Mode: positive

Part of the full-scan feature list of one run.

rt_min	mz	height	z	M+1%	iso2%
14.74	539.194	4.3e1	-	-	-
14.74	284.912	4.2e1	-	-	-
14.74	245.879	2.7e1	-	-	-
14.74	608.630	1.6e1	-	-	-
14.74	466.434	1.3e1	-	-	-
14.75	564.547	1.8e1	-	-	-
14.75	650.643	1.6e1	-	-	-
14.75	560.520	1.5e1	-	-	-
14.75	158.966	1.4e1	-	-	-
14.75	526.546	1.3e1	-	-	-
14.76	114.017	1.3e1	-	-	-
14.76	145.957	3.2e1	-	-	-
14.76	506.261	2.3e1	-	-	-
14.76	510.490	1.6e1	-	-	-
14.77	552.542	1.9e1	-	-	-
14.77	539.530	1.4e1	-	-	-
14.78	552.556	2.0e1	-	-	-
14.78	620.608	1.8e1	-	-	-
14.78	546.513	1.6e1	-	-	-
14.78	540.201	1.3e1	-	-	-
14.78	715.185	1.2e1	-	-	-
14.79	648.640	1.7e1	-	-	-
14.79	572.521	1.2e1	-	-	-
14.79	532.489	1.2e1	-	-	-
14.79	537.204	1.2e1	-	-	-
14.80	182.971	4.0e1	-	-	-
14.80	284.914	3.3e1	-	-	-
14.80	538.536	1.8e1	-	-	-
14.80	496.493	1.7e1	-	-	-
14.80	632.618	1.5e1	-	-	-
14.80	101.504	1.0e1	-	-	-
14.81	244.884	1.7e1	-	-	-
14.81	100.959	1.4e1	-	-	-
14.81	549.512	1.0e1	-	-	-
14.82	590.569	1.6e1	-	-	-
14.82	117.964	1.4e1	-	-	-
14.82	138.973	1.3e1	-	-	-
14.82	542.565	1.2e1	-	-	-
14.82	178.993	1.0e1	-	-	-
14.82	525.513	1.0e1	-	-	-
14.82	223.990	3.2e1	-	-	-
14.82	510.502	2.5e1	-	-	-
14.82	149.027	1.1e1	-	-	-
14.83	580.580	2.0e1	-	-	-
14.83	550.531	2.0e1	-	-	-
14.83	574.536	1.7e1	-	-	-
14.83	606.610	1.6e1	-	-	-
14.83	522.493	1.6e1	-	-	-
14.83	588.557	1.1e1	-	-	-
14.83	481.462	1.0e1	-	-	-
14.83	579.564	9.7e0	-	-	-
14.84	186.986	4.5e1	-	-	-
14.84	568.580	1.6e1	-	-	-
14.84	735.487	1.1e1	-	-	-
14.84	600.550	1.1e1	-	-	-
14.85	245.880	2.8e1	-	-	-
14.85	142.990	2.2e1	-	-	-
14.85	102.131	1.1e1	-	-	-
14.86	508.481	2.7e1	-	-	-
14.86	467.275	2.0e1	-	-	-
14.86	662.685	1.3e1	-	-	-
14.87	534.503	2.2e1	-	-	-
14.87	496.484	2.0e1	-	-	-
14.87	592.582	2.0e1	-	-	-
14.87	494.478	1.9e1	-	-	-
14.87	158.968	1.6e1	-	-	-
14.87	518.475	1.1e1	1	55	-
14.87	482.463	2.1e1	-	-	-
14.87	636.643	1.9e1	-	-	-
14.87	582.583	1.7e1	-	-	-
14.87	492.459	1.2e1	-	-	-
14.87	573.530	9.1e0	-	-	-
14.88	550.541	2.8e1	-	-	-
14.88	594.596	2.4e1	-	-	-
14.88	526.538	1.8e1	-	-	-
14.88	540.201	1.7e1	-	-	-
14.88	140.963	1.3e1	-	-	-
14.88	716.207	1.2e1	-	-	-
14.89	595.608	1.2e1	-	-	-
14.89	125.974	9.3e0	-	-	-
14.89	614.574	9.2e0	-	-	-
14.90	539.187	4.4e1	-	-	-
14.90	115.967	3.6e1	-	-	-
14.90	578.570	2.5e1	-	-	-
14.90	596.610	2.0e1	-	-	-
14.90	508.278	1.5e1	-	-	-
14.90	587.552	1.0e1	-	-	-
14.90	563.529	9.1e0	-	-	-
14.90	270.597	9.1e0	-	-	-
14.91	144.985	2.7e1	-	-	-
14.91	273.165	1.5e1	-	-	-
14.91	548.515	1.5e1	-	-	-
14.91	609.613	1.2e1	-	-	-
14.92	282.283	3.9e1	-	-	-
14.92	622.631	2.0e1	-	-	-
14.92	546.508	1.4e1	-	-	-
14.92	567.556	1.4e1	-	-	-
14.92	285.910	1.2e1	-	-	-
14.92	676.657	1.1e1	-	-	-
14.93	223.991	3.7e1	-	-	-
14.93	541.192	3.3e1	-	-	-
14.93	536.518	2.5e1	-	-	-
14.93	580.572	2.1e1	-	-	-
14.93	592.567	2.1e1	-	-	-
14.93	635.626	1.3e1	-	-	-
14.93	301.148	1.2e1	-	-	-
14.93	691.471	1.1e1	-	-	-
14.93	555.575	9.1e0	-	-	-
14.93	506.471	2.7e1	-	-	-
14.93	286.906	2.4e1	-	-	-
14.93	520.491	2.1e1	-	-	-
14.93	574.546	1.5e1	-	-	-
14.93	468.452	1.3e1	-	-	-
14.94	311.255	2.9e1	-	-	-
14.94	454.441	1.3e1	-	-	-
14.95	482.463	1.7e1	-	-	-
14.95	167.986	1.4e1	-	-	-
14.95	593.595	1.2e1	-	-	-
14.96	539.197	4.6e1	-	-	-
14.96	284.915	4.2e1	-	-	-
14.96	541.203	3.9e1	-	-	-
14.96	650.660	2.3e1	-	-	-
14.96	286.914	2.3e1	-	-	-
14.96	546.503	2.0e1	-	-	-
14.96	158.964	1.9e1	-	-	-
14.96	154.972	1.8e1	-	-	-
14.96	110.974	1.4e1	-	-	-
14.96	113.519	1.3e1	-	-	-
14.96	605.586	1.1e1	-	-	-
14.97	618.593	2.1e1	-	-	-
14.97	507.484	1.3e1	-	-	-
14.97	578.194	9.1e0	-	-	-
14.98	566.564	2.7e1	-	-	-
14.98	526.541	2.0e1	-	-	-
14.98	540.558	1.6e1	-	-	-
14.98	569.597	1.4e1	-	-	-
14.98	110.520	1.0e1	-	-	-
14.98	823.552	1.0e1	-	-	-
14.98	536.524	2.3e1	-	-	-
14.98	167.989	2.3e1	-	-	-
14.98	636.643	1.9e1	-	-	-
14.98	100.959	1.7e1	-	-	-
14.98	600.563	1.4e1	-	-	-
14.98	678.688	1.3e1	-	-	-
14.98	527.235	1.2e1	-	-	-
14.99	144.982	4.4e1	-	-	-
14.99	606.600	3.1e1	-	-	-
14.99	510.503	2.7e1	-	-	-
14.99	620.610	2.4e1	-	-	-
14.99	609.622	1.8e1	-	-	-
14.99	662.648	1.6e1	1	64	-
14.99	664.658	1.5e1	-	-	-
14.99	767.449	1.2e1	-	-	-
14.99	470.480	1.1e1	-	-	-
14.99	651.662	1.0e1	-	-	-
14.99	685.132	1.0e1	-	-	-
15.00	142.993	4.5e1	-	-	-
15.00	564.549	3.4e1	-	-	-
15.00	554.572	2.3e1	-	-	-
15.00	652.687	9.2e0	-	-	-
15.01	311.258	2.1e1	-	-	-
15.01	448.248	1.9e1	-	-	-
15.01	715.202	1.3e1	-	-	-
15.01	131.533	1.1e1	-	-	-
15.02	245.883	5.1e1	-	-	-
15.02	506.265	3.2e1	-	-	-
15.02	522.500	2.5e1	-	-	-
15.02	574.546	2.3e1	-	-	-
15.02	256.916	2.1e1	-	-	-
15.02	624.625	1.9e1	-	-	-
15.02	637.651	1.2e1	-	-	-
15.03	241.887	3.8e1	-	-	-
15.03	534.506	3.0e1	-	-	-
15.03	311.252	2.2e1	-	-	-
15.03	648.641	2.1e1	-	-	-
15.03	610.632	2.1e1	-	-	-
15.03	523.506	1.6e1	-	-	-
15.03	591.566	1.5e1	-	-	-
15.03	542.582	1.1e1	-	-	-
15.03	928.234	9.5e0	-	-	-
15.04	284.916	4.8e1	-	-	-
15.04	524.515	2.5e1	-	-	-
15.04	604.582	2.5e1	-	-	-
15.04	498.499	2.1e1	-	-	-
15.04	603.420	1.8e1	-	-	-
15.04	449.260	1.2e1	-	-	-
15.04	163.993	1.1e1	-	-	-
15.04	576.554	2.8e1	1	50	-
15.04	592.570	2.6e1	-	-	-
15.04	634.626	2.5e1	-	-	-
15.04	156.991	2.4e1	-	-	-
15.04	596.604	2.4e1	-	-	-
15.04	646.632	2.3e1	-	-	-
15.04	618.599	2.2e1	1	59	-
15.04	508.269	2.1e1	-	-	-
15.04	607.605	1.3e1	-	-	-
15.04	111.465	1.1e1	-	-	-
15.04	182.189	1.0e1	-	-	-
15.05	100.961	3.5e1	-	-	-
15.05	512.524	2.3e1	-	-	-
